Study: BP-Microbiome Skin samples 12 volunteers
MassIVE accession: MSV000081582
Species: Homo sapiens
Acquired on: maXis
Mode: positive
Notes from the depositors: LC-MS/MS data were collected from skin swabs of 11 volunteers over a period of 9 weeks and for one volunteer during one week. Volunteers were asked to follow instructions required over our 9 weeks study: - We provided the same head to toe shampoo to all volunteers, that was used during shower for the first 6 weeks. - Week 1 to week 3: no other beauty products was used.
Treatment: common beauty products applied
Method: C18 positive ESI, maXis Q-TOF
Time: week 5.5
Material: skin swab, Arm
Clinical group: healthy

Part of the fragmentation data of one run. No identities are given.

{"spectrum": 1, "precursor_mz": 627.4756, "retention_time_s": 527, "peaks": [[99.0799,100],[101.0989,43],[115.0773,48],[129.0601,43],[129.0849,43],[148.1052,58],[175.1331,35],[185.8848,34],[206.1396,44],[211.0896,39],[228.1258,52],[249.9796,53],[253.1863,39],[255.2402,40],[312.9373,55],[314.1976,47],[327.7700,39],[331.2559,36],[348.2915,35],[353.1410,35],[366.7824,41],[377.7866,53],[463.3496,41],[540.4003,94],[572.6004,45],[607.8428,35],[621.4502,45],[625.9084,49]]}

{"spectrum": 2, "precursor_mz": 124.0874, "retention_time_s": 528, "peaks": [[105.9531,4],[124.0876,100]]}

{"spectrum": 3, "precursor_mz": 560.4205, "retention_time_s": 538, "peaks": [[77.0614,33],[96.8689,31],[101.0971,32],[115.1109,63],[115.1274,35],[117.0910,100],[118.0945,53],[135.1073,26],[159.1364,53],[166.1314,27],[175.1329,84],[185.1407,31],[195.1536,25],[206.9116,28],[214.1600,25],[231.1936,31],[257.2489,25],[266.9843,36],[300.8130,26],[383.3255,26],[387.2354,32],[469.8134,29],[495.3763,25],[505.4352,27],[515.8571,25],[544.2351,25],[557.4293,26],[557.8860,45]]}

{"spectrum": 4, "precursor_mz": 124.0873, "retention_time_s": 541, "peaks": [[123.0971,11],[123.9670,14],[124.0378,10],[124.0868,100],[124.1463,3]]}

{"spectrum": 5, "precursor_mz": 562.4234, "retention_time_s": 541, "peaks": [[89.0599,38],[99.0844,46],[107.9659,38],[115.1117,100],[117.0900,72],[135.1144,39],[159.1384,37],[173.1537,83],[174.0407,38],[174.1377,40],[174.1560,39],[175.0808,43],[175.1360,37],[175.1544,39],[185.1296,78],[221.1365,36],[231.1933,40],[261.7510,37],[272.1900,43],[289.2379,39],[295.0959,40],[301.2195,40],[321.1247,35],[330.3164,40],[503.3629,47],[528.4984,40],[560.8886,37],[562.4230,60]]}

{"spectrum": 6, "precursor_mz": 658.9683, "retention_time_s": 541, "peaks": [[89.0621,52],[99.0812,59],[99.1279,39],[115.0775,56],[121.0648,45],[138.1514,56],[157.1241,77],[175.1360,50],[214.1597,48],[215.1707,40],[216.1746,39],[217.1080,39],[228.1351,40],[232.8463,42],[233.1831,100],[235.9568,40],[264.1720,42],[283.2478,44],[293.2070,44],[293.2308,45],[293.7110,44],[298.8711,40],[412.3568,42],[420.9674,42],[656.4113,43],[656.4826,71],[656.9955,49],[658.9734,78]]}

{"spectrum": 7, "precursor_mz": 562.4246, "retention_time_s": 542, "peaks": [[81.0306,21],[87.0467,27],[115.0731,28],[115.1123,100],[117.0920,33],[159.1370,23],[167.9296,21],[168.0481,25],[173.1568,51],[174.1573,23],[196.8649,25],[214.1549,27],[232.1914,23],[243.1749,20],[272.1924,28],[287.1656,22],[307.2492,39],[330.2440,21],[339.2420,23],[356.7856,25],[380.3028,21],[448.7173,24],[464.3220,20],[471.3392,24],[527.3608,25],[540.4102,20],[560.4103,21],[562.4258,57]]}

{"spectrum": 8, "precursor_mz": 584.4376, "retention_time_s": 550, "peaks": [[117.0902,71],[127.1547,47],[140.0954,45],[149.1380,40],[173.1563,81],[184.8865,35],[185.1322,100],[232.1887,39],[241.2015,41],[243.1736,41],[255.1700,39],[269.7067,43],[280.9010,36],[291.2180,48],[300.2752,37],[311.1928,39],[311.2510,45],[320.8045,39],[366.2734,38],[388.2726,36],[399.2386,47],[417.2928,37],[423.3491,38],[451.3452,37],[549.4834,35],[577.4308,37],[582.4665,48],[582.8846,37]]}

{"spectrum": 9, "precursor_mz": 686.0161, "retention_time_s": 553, "peaks": [[99.0812,100],[119.0913,52],[157.1209,88],[185.1379,59],[196.1879,53],[231.1992,52],[233.1864,61],[264.1884,62],[291.2159,56],[293.2056,60],[293.2311,53],[322.2196,60],[322.2446,52],[378.3094,59],[424.3190,56],[501.3450,50],[502.8238,51],[539.0808,51],[559.1624,55],[563.4341,57],[596.4297,52],[677.5071,57],[678.9045,51],[679.4723,65],[680.0082,52],[683.5086,51],[683.5505,76],[686.0096,60]]}

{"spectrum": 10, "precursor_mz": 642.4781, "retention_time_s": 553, "peaks": [[115.1224,24],[118.0933,19],[227.0886,21],[230.1334,20],[233.1469,23],[233.1772,21],[244.8365,18],[263.2263,21],[269.7099,17],[281.2476,17],[337.1039,20],[338.2473,24],[339.2791,19],[377.1812,20],[388.2686,17],[437.8651,17],[473.9849,18],[477.3580,17],[483.3619,22],[568.3428,18],[578.4726,20],[611.4196,47],[611.9233,80],[639.1389,21],[639.4771,17],[640.4445,100],[640.9377,95],[642.4838,34]]}

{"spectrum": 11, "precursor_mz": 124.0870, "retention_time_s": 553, "peaks": [[107.1412,3],[124.0861,100]]}

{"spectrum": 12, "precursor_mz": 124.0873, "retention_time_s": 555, "peaks": [[74.9625,11],[93.0412,13],[124.0889,100]]}

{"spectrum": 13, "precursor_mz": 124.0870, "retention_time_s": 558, "peaks": [[94.9859,6],[124.0877,100]]}

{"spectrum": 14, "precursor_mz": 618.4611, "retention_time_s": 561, "peaks": [[99.0822,18],[115.1102,100],[117.0901,52],[135.0996,19],[164.9264,22],[173.1527,42],[174.1463,22],[175.1332,34],[185.1241,18],[198.8557,18],[210.9194,19],[211.1273,21],[231.1897,19],[231.8128,19],[233.1741,37],[233.2193,19],[243.1871,20],[291.2177,20],[311.2202,19],[339.2418,21],[370.2018,18],[370.3586,18],[388.2679,19],[397.4009,21],[479.3615,29],[615.8188,28],[615.9462,24],[616.9391,24]]}

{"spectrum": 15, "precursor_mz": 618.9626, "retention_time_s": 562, "peaks": [[115.1126,56],[117.0911,100],[159.1319,18],[173.1553,39],[174.1453,16],[174.1589,17],[175.1332,66],[175.1674,18],[190.8999,16],[191.9285,18],[226.9484,16],[231.2019,30],[232.1762,21],[232.2050,24],[233.1727,34],[242.8556,19],[243.1810,25],[292.2205,16],[299.2285,18],[307.2073,19],[313.3140,16],[331.2490,19],[393.2390,16],[465.3334,21],[476.2373,22],[598.4598,20],[616.9591,16],[617.4327,22]]}

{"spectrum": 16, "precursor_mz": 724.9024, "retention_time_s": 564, "peaks": [[108.0836,17],[113.1323,16],[115.0838,18],[127.0380,16],[130.0922,21],[157.1048,19],[165.1615,20],[173.1554,17],[186.1267,19],[190.9110,19],[209.1132,18],[293.2036,19],[296.8743,16],[333.0679,21],[353.2424,16],[410.8524,20],[466.8100,18],[561.3687,16],[563.3659,26],[569.8788,19],[640.4453,100],[640.9468,94],[641.4413,62],[641.7291,20],[644.5574,16],[654.5994,22],[722.6021,16],[723.0198,17]]}

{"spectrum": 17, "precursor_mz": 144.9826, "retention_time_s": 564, "peaks": [[96.1131,9],[103.9592,16],[121.9671,100],[123.8343,5],[123.9626,10],[131.9650,20],[133.9615,12],[144.9810,76]]}

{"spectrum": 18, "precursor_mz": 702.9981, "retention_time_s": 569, "peaks": [[101.0952,30],[115.1118,100],[141.1728,32],[157.1225,31],[171.0641,33],[173.1530,31],[174.0961,30],[215.1591,30],[232.2071,37],[249.0603,33],[289.2350,33],[291.1415,32],[330.2231,37],[368.2700,40],[375.8314,36],[377.7261,58],[398.3616,30],[415.3178,35],[520.3143,31],[545.7622,38],[561.4385,32],[645.4522,31],[669.4769,53],[669.9654,33],[670.4738,32],[694.4651,30],[701.0057,44],[702.9958,30]]}

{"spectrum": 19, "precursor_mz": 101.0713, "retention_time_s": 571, "peaks": [[75.9901,5],[82.9367,48],[101.0689,100]]}

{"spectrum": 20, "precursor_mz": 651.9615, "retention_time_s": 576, "peaks": [[89.0654,13],[101.0989,20],[115.1114,93],[117.0910,30],[118.0923,10],[137.1064,13],[173.1532,100],[175.1326,22],[191.1574,12],[214.1548,23],[225.1808,11],[231.1943,39],[232.8428,11],[243.1779,10],[269.7186,13],[289.2412,11],[290.2307,18],[298.7448,21],[357.7809,12],[359.9086,11],[365.2858,13],[463.3577,13],[501.8868,11],[567.3038,11],[640.9678,13],[649.4760,25],[649.9836,21],[651.9608,38]]}

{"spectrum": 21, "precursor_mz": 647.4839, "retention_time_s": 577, "peaks": [[89.0619,30],[115.1118,82],[116.1155,30],[117.0919,100],[145.1208,39],[159.1398,31],[173.1560,68],[175.1332,42],[184.9015,30],[220.1387,34],[226.9620,32],[233.1720,50],[241.1305,40],[255.2306,42],[256.1627,31],[257.1946,34],[269.7165,56],[279.2210,31],[288.8326,30],[289.2279,35],[349.2563,55],[350.2627,38],[352.9104,33],[354.2411,32],[376.8107,31],[407.3028,49],[408.2942,31],[559.7879,30]]}

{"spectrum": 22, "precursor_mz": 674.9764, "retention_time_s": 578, "peaks": [[117.0901,33],[170.2045,30],[173.1530,28],[173.1791,39],[184.8865,47],[216.9238,36],[222.0867,29],[263.1297,29],[283.2649,67],[298.7375,30],[331.7274,28],[339.7444,37],[385.8048,28],[404.9350,34],[411.3729,36],[418.1867,29],[419.3095,29],[448.3391,33],[472.8431,32],[488.8055,29],[589.7440,40],[625.7261,37],[629.8802,34],[670.4571,38],[670.9763,35],[671.4774,100],[671.9671,60],[672.5692,29]]}

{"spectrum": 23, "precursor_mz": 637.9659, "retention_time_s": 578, "peaks": [[101.1000,38],[200.8571,38],[214.1628,56],[216.9214,41],[227.2115,36],[241.2169,45],[255.2310,100],[273.8985,38],[297.8311,44],[309.1307,44],[313.1914,44],[330.2373,44],[343.7685,43],[362.9331,39],[367.2328,52],[369.2508,37],[391.1335,38],[404.2872,51],[427.3096,38],[456.7886,39],[503.4349,38],[554.7338,37],[612.9229,50],[621.5015,39],[631.9974,39],[634.5712,50],[635.5150,54],[635.5565,78]]}

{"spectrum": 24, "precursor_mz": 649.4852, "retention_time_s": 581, "peaks": [[81.0324,66],[83.0852,49],[87.0471,53],[124.0931,50],[159.1445,59],[173.1557,100],[175.1360,56],[209.1132,53],[213.1096,50],[216.9235,47],[241.2011,50],[242.8402,55],[255.2309,79],[270.2452,54],[287.7386,48],[295.2426,58],[330.2368,54],[357.7814,63],[361.2832,58],[365.7861,60],[386.3042,61],[388.2799,54],[411.8724,50],[459.0000,60],[553.3619,51],[590.4916,51],[641.9153,51],[647.5263,59]]}

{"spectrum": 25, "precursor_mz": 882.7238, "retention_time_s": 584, "peaks": [[89.0598,45],[90.9761,45],[117.0915,76],[159.1445,50],[161.1192,40],[196.9206,40],[228.1800,41],[255.2690,43],[269.2441,59],[352.8276,42],[372.2511,40],[377.1651,48],[422.1998,46],[422.8781,48],[433.3419,80],[469.2697,41],[577.4633,44],[590.8973,42],[698.4821,41],[699.0391,41],[713.4775,41],[797.5100,41],[837.7925,45],[878.6039,73],[878.9672,59],[880.1522,59],[880.2289,47],[882.7263,100]]}

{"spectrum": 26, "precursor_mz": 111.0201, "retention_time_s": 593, "peaks": [[100.0107,100]]}

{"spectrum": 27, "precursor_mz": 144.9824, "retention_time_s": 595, "peaks": [[103.9566,13],[118.9392,13],[121.9667,100],[122.1476,3],[123.9668,11],[128.0796,12],[131.9655,21],[144.9804,75]]}

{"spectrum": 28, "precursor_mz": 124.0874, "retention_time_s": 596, "peaks": [[122.9838,8],[123.0947,11],[123.1183,9],[123.9621,10],[124.0376,20],[124.0865,100]]}

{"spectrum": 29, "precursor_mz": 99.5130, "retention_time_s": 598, "peaks": [[79.0005,10],[79.0179,50],[87.0052,8],[87.8632,7],[88.0044,21],[88.0242,100],[88.9210,7],[89.0005,13],[91.0285,8],[96.0175,9],[97.0095,67],[97.0287,60],[97.9045,7],[98.0088,39]]}

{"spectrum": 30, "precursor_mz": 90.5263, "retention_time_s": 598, "peaks": [[79.0186,69],[79.9977,6],[80.0155,7],[88.0067,27],[88.0242,100],[88.9998,7],[89.0204,3]]}

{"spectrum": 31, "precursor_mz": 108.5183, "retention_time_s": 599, "peaks": [[77.0019,12],[78.0012,12],[86.0070,25],[86.8746,9],[87.0047,100],[88.0235,15],[89.9644,14],[90.9493,39],[95.0130,32],[95.9357,10],[96.0096,62],[97.0086,15],[97.0288,13],[98.0146,58],[98.8707,16],[99.0140,13],[100.0145,12],[100.1239,9],[101.0170,22],[105.0133,12]]}

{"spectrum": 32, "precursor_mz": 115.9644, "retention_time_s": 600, "peaks": [[76.0299,97],[84.8942,78],[84.9071,47],[92.0467,97],[92.9989,100],[104.0078,35],[113.9646,88]]}

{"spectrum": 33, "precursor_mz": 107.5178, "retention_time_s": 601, "peaks": [[86.0122,57],[87.0022,48],[88.9360,52],[88.9552,58],[90.9478,100],[91.0272,46],[96.0077,50],[99.0116,47],[99.9588,26],[104.0220,45],[106.0143,32]]}

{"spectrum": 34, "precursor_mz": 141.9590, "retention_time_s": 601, "peaks": [[82.0753,36],[90.1059,15],[97.9694,64],[100.9231,36],[102.9744,50],[105.9345,51],[106.9436,43],[113.9663,63],[115.9725,52],[117.9656,53],[118.9687,100],[120.0431,58],[123.9428,50],[125.9668,27],[131.0142,47],[131.9921,44],[132.9669,52],[133.9728,33],[139.0499,46],[139.9868,60]]}

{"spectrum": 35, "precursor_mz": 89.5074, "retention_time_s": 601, "peaks": [[77.0019,13],[77.9994,20],[79.0172,16],[79.0776,3],[84.0738,8],[84.9198,13],[86.0073,25],[87.0041,100]]}
